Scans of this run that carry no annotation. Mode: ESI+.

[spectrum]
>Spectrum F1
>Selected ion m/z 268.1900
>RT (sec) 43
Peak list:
m/z 115.9690 I 727 / m/z 121.0954 I 712 / m/z 138.0984 I 712 / m/z 143.1089 I 817 / m/z 144.0381 I 863
m/z 151.0105 I 908 / m/z 155.1113 I 757 / m/z 156.1609 I 727 / m/z 166.9802 I 787 / m/z 176.0738 I 999
m/z 180.1314 I 742 / m/z 189.0491 I 802 / m/z 189.1229 I 712 / m/z 194.0386 I 772 / m/z 204.9777 I 802
m/z 245.9367 I 727 / m/z 248.0462 I 757 / m/z 249.1471 I 878

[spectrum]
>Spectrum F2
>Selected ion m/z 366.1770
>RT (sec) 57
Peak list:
m/z 110.0922 I 193 / m/z 115.0457 I 189 / m/z 141.0656 I 182 / m/z 149.0595 I 316 / m/z 151.0716 I 260
m/z 155.0546 I 208 / m/z 181.0802 I 282 / m/z 183.0970 I 999 / m/z 191.9887 I 204 / m/z 209.0808 I 453
m/z 212.0701 I 260 / m/z 213.1197 I 200 / m/z 220.9559 I 215 / m/z 221.0535 I 241 / m/z 222.0672 I 215
m/z 233.1106 I 223 / m/z 243.1046 I 338 / m/z 285.0004 I 200

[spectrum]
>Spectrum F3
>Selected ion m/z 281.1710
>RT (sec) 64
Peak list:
m/z 105.0335 I 567 / m/z 107.0835 I 555 / m/z 132.9594 I 654 / m/z 136.0808 I 592 / m/z 137.0279 I 678
m/z 139.1145 I 764 / m/z 140.0472 I 604 / m/z 143.0851 I 617 / m/z 149.0222 I 999 / m/z 161.0871 I 777
m/z 164.0739 I 715 / m/z 168.0793 I 604 / m/z 183.1037 I 654 / m/z 211.0347 I 592 / m/z 239.0409 I 580
m/z 263.1229 I 715 / m/z 264.8935 I 654 / m/z 279.1469 I 715

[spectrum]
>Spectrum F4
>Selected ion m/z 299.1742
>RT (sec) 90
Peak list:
m/z 107.0464 I 101 / m/z 126.9480 I 107 / m/z 153.0874 I 94 / m/z 153.1710 I 152 / m/z 157.0144 I 122
m/z 157.0867 I 101 / m/z 165.0867 I 86 / m/z 167.9816 I 86 / m/z 179.0628 I 103 / m/z 181.0840 I 154
m/z 182.0850 I 94 / m/z 183.0980 I 999 / m/z 184.1021 I 143 / m/z 187.0884 I 90 / m/z 191.0365 I 88
m/z 217.0742 I 96 / m/z 229.0138 I 113 / m/z 251.1312 I 94

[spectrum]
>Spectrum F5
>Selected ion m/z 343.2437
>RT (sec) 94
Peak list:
m/z 44.9791 I 61 / m/z 62.0288 I 49 / m/z 91.0281 I 51 / m/z 105.0317 I 211 / m/z 111.0332 I 57
m/z 137.1049 I 58 / m/z 150.8544 I 60 / m/z 151.1329 I 56 / m/z 162.0253 I 54 / m/z 164.0687 I 49
m/z 165.0869 I 57 / m/z 174.8439 I 51 / m/z 181.0509 I 115 / m/z 181.0839 I 117 / m/z 183.1002 I 999
m/z 184.1049 I 167 / m/z 223.0954 I 80 / m/z 264.8323 I 50

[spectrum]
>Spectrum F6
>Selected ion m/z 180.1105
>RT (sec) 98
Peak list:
m/z 91.0319 I 603 / m/z 95.0637 I 423 / m/z 109.0397 I 414 / m/z 111.0415 I 477 / m/z 113.9627 I 504
m/z 122.0602 I 405 / m/z 127.0063 I 396 / m/z 133.0191 I 423 / m/z 137.0233 I 558 / m/z 139.9343 I 387
m/z 147.0425 I 495 / m/z 155.0380 I 738 / m/z 162.0553 I 468 / m/z 162.0827 I 999 / m/z 165.0587 I 432
m/z 168.9059 I 396 / m/z 171.0872 I 450 / m/z 175.0043 I 432

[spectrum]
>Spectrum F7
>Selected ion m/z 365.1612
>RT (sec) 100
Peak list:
m/z 150.0298 I 342 / m/z 153.0726 I 407 / m/z 165.0560 I 335 / m/z 181.0519 I 792 / m/z 181.0967 I 371
m/z 183.0962 I 999 / m/z 187.0694 I 399 / m/z 195.1065 I 350 / m/z 196.9887 I 314 / m/z 199.0605 I 864
m/z 205.0846 I 571 / m/z 207.0569 I 613 / m/z 227.0711 I 364 / m/z 245.0695 I 407 / m/z 247.2451 I 364
m/z 264.0237 I 328 / m/z 299.2227 I 328 / m/z 363.2493 I 321

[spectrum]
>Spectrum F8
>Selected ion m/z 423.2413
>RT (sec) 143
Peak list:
m/z 107.0545 I 97 / m/z 132.0550 I 97 / m/z 141.0985 I 94 / m/z 151.0396 I 83 / m/z 158.9387 I 116
m/z 164.0864 I 101 / m/z 168.9903 I 109 / m/z 191.0390 I 96 / m/z 221.0760 I 109 / m/z 223.0929 I 999
m/z 224.0954 I 120 / m/z 225.1104 I 359 / m/z 226.1099 I 162 / m/z 238.0178 I 107 / m/z 264.1169 I 103
m/z 265.1106 I 88 / m/z 273.0789 I 101 / m/z 308.1382 I 114

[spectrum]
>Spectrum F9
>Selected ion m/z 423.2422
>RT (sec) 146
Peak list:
m/z 114.1240 I 67 / m/z 139.0339 I 59 / m/z 147.0521 I 61 / m/z 151.0747 I 65 / m/z 159.0768 I 61
m/z 163.0363 I 60 / m/z 171.0986 I 79 / m/z 179.0407 I 118 / m/z 207.0974 I 79 / m/z 221.0770 I 72
m/z 223.0951 I 999 / m/z 223.9810 I 64 / m/z 224.0956 I 80 / m/z 225.1091 I 455 / m/z 226.1155 I 103
m/z 241.1407 I 59 / m/z 281.0660 I 59 / m/z 336.1821 I 68

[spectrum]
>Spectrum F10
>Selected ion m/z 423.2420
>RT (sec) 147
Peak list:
m/z 95.0479 I 76 / m/z 118.9233 I 68 / m/z 139.0368 I 97 / m/z 144.9198 I 72 / m/z 151.0347 I 80
m/z 157.9649 I 72 / m/z 170.9830 I 78 / m/z 184.0718 I 121 / m/z 194.9148 I 70 / m/z 207.0919 I 93
m/z 223.0932 I 999 / m/z 224.1013 I 143 / m/z 225.0645 I 68 / m/z 225.1103 I 432 / m/z 226.1136 I 153
m/z 228.1275 I 71 / m/z 233.0494 I 89 / m/z 239.0527 I 85

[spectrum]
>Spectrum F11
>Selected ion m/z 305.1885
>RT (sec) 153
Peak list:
m/z 66.9463 I 151 / m/z 94.0419 I 353 / m/z 122.0346 I 653 / m/z 123.0418 I 251 / m/z 128.0684 I 149
m/z 137.0601 I 999 / m/z 139.0347 I 223 / m/z 140.0447 I 149 / m/z 152.0621 I 213 / m/z 153.0691 I 364
m/z 155.0421 I 146 / m/z 167.0855 I 207 / m/z 169.0835 I 154 / m/z 195.0647 I 146 / m/z 197.0644 I 151
m/z 204.1783 I 154 / m/z 211.0807 I 182 / m/z 228.0948 I 154

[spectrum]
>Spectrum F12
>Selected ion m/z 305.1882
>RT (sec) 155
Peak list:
m/z 69.9054 I 80 / m/z 94.0418 I 291 / m/z 94.0564 I 136 / m/z 104.8807 I 83 / m/z 117.0636 I 93
m/z 120.0407 I 87 / m/z 121.0634 I 81 / m/z 122.0354 I 852 / m/z 123.0402 I 83 / m/z 137.0595 I 999
m/z 138.0603 I 124 / m/z 151.0569 I 80 / m/z 152.0601 I 155 / m/z 153.0672 I 176 / m/z 157.0725 I 101
m/z 169.0608 I 102 / m/z 181.0628 I 292 / m/z 230.2532 I 89

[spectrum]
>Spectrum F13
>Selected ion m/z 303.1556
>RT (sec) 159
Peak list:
m/z 94.0399 I 183 / m/z 96.0412 I 46 / m/z 122.0354 I 540 / m/z 123.0409 I 60 / m/z 124.0452 I 54
m/z 125.0632 I 47 / m/z 137.0599 I 999 / m/z 138.0605 I 127 / m/z 142.0738 I 49 / m/z 152.0609 I 77
m/z 153.0734 I 76 / m/z 157.0630 I 73 / m/z 169.0612 I 70 / m/z 170.0722 I 143 / m/z 181.0626 I 128
m/z 182.0620 I 65 / m/z 209.0594 I 64 / m/z 212.0812 I 74

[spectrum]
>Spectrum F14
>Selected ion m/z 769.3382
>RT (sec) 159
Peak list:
m/z 123.0422 I 639 / m/z 124.0490 I 154 / m/z 139.0388 I 999 / m/z 147.0447 I 222 / m/z 153.0518 I 193
m/z 163.0361 I 268 / m/z 165.0552 I 184 / m/z 179.0693 I 246 / m/z 181.0465 I 165 / m/z 185.0792 I 485
m/z 207.0660 I 573 / m/z 209.0863 I 198 / m/z 239.0836 I 156 / m/z 281.1125 I 156 / m/z 291.0866 I 679
m/z 315.0786 I 173 / m/z 498.1596 I 158 / m/z 501.1504 I 382

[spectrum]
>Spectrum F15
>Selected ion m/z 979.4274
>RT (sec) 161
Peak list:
m/z 96.1036 I 23 / m/z 192.0389 I 24 / m/z 199.0732 I 24 / m/z 221.8552 I 24 / m/z 243.0231 I 24
m/z 249.0240 I 25 / m/z 275.0773 I 26 / m/z 353.1068 I 28 / m/z 357.1013 I 28 / m/z 361.0843 I 25
m/z 367.1440 I 24 / m/z 397.1759 I 24 / m/z 467.6705 I 25 / m/z 501.1567 I 999 / m/z 502.1601 I 234
m/z 503.1541 I 122 / m/z 529.1417 I 24 / m/z 621.2125 I 24

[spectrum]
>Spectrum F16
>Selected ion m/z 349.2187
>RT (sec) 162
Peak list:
m/z 95.0092 I 94 / m/z 110.0358 I 212 / m/z 111.0391 I 104 / m/z 125.0597 I 733 / m/z 127.0429 I 117
m/z 129.0661 I 115 / m/z 139.0406 I 342 / m/z 153.0542 I 999 / m/z 154.0619 I 949 / m/z 155.0328 I 104
m/z 170.0547 I 169 / m/z 178.0656 I 112 / m/z 179.0340 I 94 / m/z 185.0805 I 822 / m/z 186.0827 I 169
m/z 187.0882 I 99 / m/z 211.0742 I 98 / m/z 229.1018 I 106

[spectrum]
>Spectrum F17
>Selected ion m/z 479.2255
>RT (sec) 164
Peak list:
m/z 139.0397 I 193 / m/z 153.0550 I 300 / m/z 154.0605 I 217 / m/z 166.0615 I 181 / m/z 167.0699 I 505
m/z 170.0570 I 163 / m/z 178.0622 I 465 / m/z 179.0351 I 183 / m/z 181.0866 I 175 / m/z 182.0576 I 396
m/z 185.0820 I 503 / m/z 194.0569 I 999 / m/z 195.0640 I 179 / m/z 197.0806 I 652 / m/z 209.0800 I 500
m/z 251.0895 I 199 / m/z 251.1233 I 328 / m/z 263.0912 I 235

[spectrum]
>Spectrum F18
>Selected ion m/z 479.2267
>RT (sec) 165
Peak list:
m/z 137.0575 I 295 / m/z 139.0794 I 266 / m/z 152.0497 I 238 / m/z 153.0541 I 238 / m/z 163.0373 I 301
m/z 166.0618 I 279 / m/z 167.0715 I 566 / m/z 178.0613 I 702 / m/z 182.0593 I 614 / m/z 185.0811 I 306
m/z 194.0569 I 999 / m/z 195.0605 I 275 / m/z 197.0822 I 629 / m/z 209.0802 I 416 / m/z 227.0905 I 369
m/z 251.1258 I 836 / m/z 252.1297 I 341 / m/z 263.0867 I 264

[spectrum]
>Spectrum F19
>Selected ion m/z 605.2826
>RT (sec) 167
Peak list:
m/z 111.0476 I 534 / m/z 167.0691 I 762 / m/z 181.0519 I 722 / m/z 183.1193 I 999 / m/z 193.0895 I 613
m/z 201.1351 I 524 / m/z 233.0466 I 831 / m/z 235.0697 I 583 / m/z 243.1013 I 544 / m/z 265.1025 I 613
m/z 266.1472 I 801 / m/z 297.1327 I 544 / m/z 316.1484 I 673 / m/z 325.1232 I 623 / m/z 330.1133 I 544
m/z 365.1378 I 554 / m/z 412.1358 I 613 / m/z 603.2314 I 663

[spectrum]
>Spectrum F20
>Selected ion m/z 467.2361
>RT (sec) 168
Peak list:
m/z 106.0290 I 109 / m/z 124.0382 I 184 / m/z 140.0446 I 121 / m/z 175.0513 I 114 / m/z 179.0350 I 183
m/z 181.0488 I 430 / m/z 182.0537 I 121 / m/z 251.1251 I 999 / m/z 252.1271 I 211 / m/z 262.0720 I 119
m/z 265.1020 I 119 / m/z 265.1463 I 151 / m/z 281.0954 I 116 / m/z 281.1330 I 200 / m/z 282.1356 I 116
m/z 283.1063 I 158 / m/z 283.1515 I 355 / m/z 285.0838 I 130

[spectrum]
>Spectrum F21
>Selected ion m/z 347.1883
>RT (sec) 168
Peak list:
m/z 115.0550 I 252 / m/z 123.0433 I 266 / m/z 131.0560 I 328 / m/z 137.0609 I 244 / m/z 154.0717 I 236
m/z 155.0818 I 272 / m/z 165.0655 I 275 / m/z 168.0578 I 425 / m/z 169.0634 I 230 / m/z 178.0742 I 366
m/z 183.0777 I 411 / m/z 185.0837 I 352 / m/z 190.0740 I 255 / m/z 191.0874 I 333 / m/z 197.1064 I 272
m/z 199.0827 I 247 / m/z 211.0759 I 999 / m/z 225.0939 I 236

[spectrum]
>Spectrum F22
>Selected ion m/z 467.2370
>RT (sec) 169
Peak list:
m/z 106.0303 I 265 / m/z 124.0395 I 572 / m/z 131.0561 I 316 / m/z 181.0463 I 397 / m/z 186.0806 I 269
m/z 207.0611 I 290 / m/z 223.1307 I 261 / m/z 225.1044 I 295 / m/z 251.1216 I 688 / m/z 253.0936 I 337
m/z 265.1428 I 350 / m/z 267.1220 I 423 / m/z 267.1587 I 367 / m/z 281.1361 I 662 / m/z 282.1448 I 495
m/z 283.1111 I 324 / m/z 283.1502 I 999 / m/z 337.1635 I 295

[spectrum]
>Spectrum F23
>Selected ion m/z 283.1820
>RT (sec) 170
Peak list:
m/z 84.9040 I 312 / m/z 106.0672 I 468 / m/z 119.0557 I 317 / m/z 119.0915 I 329 / m/z 121.0734 I 358
m/z 129.0808 I 335 / m/z 130.0745 I 479 / m/z 131.0886 I 306 / m/z 143.0041 I 300 / m/z 148.0874 I 317
m/z 153.0521 I 502 / m/z 168.0812 I 335 / m/z 205.1170 I 369 / m/z 247.1230 I 358 / m/z 265.1397 I 999
m/z 266.1418 I 491 / m/z 273.0528 I 329 / m/z 281.1324 I 450

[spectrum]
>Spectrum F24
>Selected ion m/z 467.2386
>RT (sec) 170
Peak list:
m/z 121.0712 I 257 / m/z 140.1106 I 195 / m/z 167.0649 I 323 / m/z 173.0556 I 217 / m/z 182.0660 I 198
m/z 209.0718 I 213 / m/z 217.0565 I 195 / m/z 223.0891 I 198 / m/z 253.1341 I 309 / m/z 265.1452 I 466
m/z 267.1491 I 378 / m/z 269.1402 I 320 / m/z 281.1388 I 683 / m/z 282.1434 I 404 / m/z 283.1532 I 999
m/z 284.1526 I 555 / m/z 449.1711 I 268 / m/z 467.2328 I 316

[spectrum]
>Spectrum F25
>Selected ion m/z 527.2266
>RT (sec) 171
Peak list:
m/z 181.0498 I 118 / m/z 221.0796 I 117 / m/z 253.1455 I 105 / m/z 265.1040 I 115 / m/z 265.1413 I 235
m/z 266.1462 I 132 / m/z 267.0908 I 108 / m/z 267.1574 I 446 / m/z 268.1592 I 103 / m/z 269.1367 I 203
m/z 281.1086 I 126 / m/z 281.1364 I 180 / m/z 283.1490 I 999 / m/z 295.1220 I 133 / m/z 325.1965 I 106
m/z 339.1421 I 108 / m/z 448.1192 I 97 / m/z 525.2880 I 302

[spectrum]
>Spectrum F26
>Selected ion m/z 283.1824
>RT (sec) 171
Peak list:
m/z 105.0333 I 196 / m/z 112.9162 I 199 / m/z 115.0542 I 326 / m/z 116.0673 I 180 / m/z 117.0671 I 180
m/z 123.0478 I 177 / m/z 129.0784 I 164 / m/z 138.0328 I 294 / m/z 140.0475 I 186 / m/z 142.8161 I 171
m/z 153.0571 I 439 / m/z 158.0674 I 171 / m/z 163.0741 I 171 / m/z 165.0532 I 168 / m/z 167.0711 I 218
m/z 247.1352 I 171 / m/z 265.1422 I 999 / m/z 281.1395 I 493

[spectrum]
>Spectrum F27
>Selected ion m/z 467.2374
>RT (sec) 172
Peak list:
m/z 155.0939 I 92 / m/z 167.0297 I 92 / m/z 209.0777 I 110 / m/z 225.1091 I 142 / m/z 232.0691 I 167
m/z 234.0927 I 144 / m/z 239.1190 I 131 / m/z 255.1122 I 138 / m/z 259.1029 I 94 / m/z 265.1433 I 215
m/z 267.1454 I 113 / m/z 279.1208 I 107 / m/z 281.1339 I 436 / m/z 282.1358 I 107 / m/z 283.1508 I 999
m/z 284.1472 I 96 / m/z 360.1626 I 102 / m/z 439.1537 I 97

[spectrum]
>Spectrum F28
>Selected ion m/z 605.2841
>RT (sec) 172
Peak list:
m/z 82.8894 I 333 / m/z 95.0886 I 333 / m/z 111.0410 I 323 / m/z 137.0533 I 303 / m/z 149.0912 I 363
m/z 175.0775 I 409 / m/z 189.0898 I 363 / m/z 193.0883 I 449 / m/z 199.1348 I 308 / m/z 202.1063 I 283
m/z 259.1635 I 288 / m/z 265.1410 I 999 / m/z 283.1529 I 358 / m/z 308.1486 I 323 / m/z 321.1192 I 293
m/z 343.2148 I 348 / m/z 349.1188 I 565 / m/z 365.1388 I 454

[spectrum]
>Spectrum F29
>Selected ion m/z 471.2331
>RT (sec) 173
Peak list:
m/z 140.0491 I 175 / m/z 155.0722 I 121 / m/z 181.0498 I 177 / m/z 217.0562 I 173 / m/z 221.1150 I 138
m/z 234.0859 I 534 / m/z 235.0915 I 177 / m/z 255.1296 I 173 / m/z 259.0767 I 197 / m/z 265.1387 I 253
m/z 267.1509 I 240 / m/z 281.1369 I 203 / m/z 283.1157 I 214 / m/z 283.1520 I 999 / m/z 284.1533 I 132
m/z 286.1606 I 152 / m/z 468.1874 I 154 / m/z 469.1761 I 241

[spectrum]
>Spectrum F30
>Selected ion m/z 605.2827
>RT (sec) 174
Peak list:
m/z 98.9756 I 331 / m/z 111.0643 I 343 / m/z 131.0871 I 565 / m/z 145.0993 I 525 / m/z 148.0727 I 331
m/z 164.8922 I 354 / m/z 175.0741 I 537 / m/z 193.0826 I 708 / m/z 205.0465 I 999 / m/z 249.1398 I 383
m/z 265.1436 I 817 / m/z 271.0974 I 400 / m/z 299.1222 I 480 / m/z 304.1090 I 360 / m/z 343.2073 I 440
m/z 349.1308 I 360 / m/z 442.1508 I 474 / m/z 443.1638 I 423

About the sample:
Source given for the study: LapTop
Acquired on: maXis
Study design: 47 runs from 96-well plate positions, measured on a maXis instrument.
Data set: LapTop v2
Accession: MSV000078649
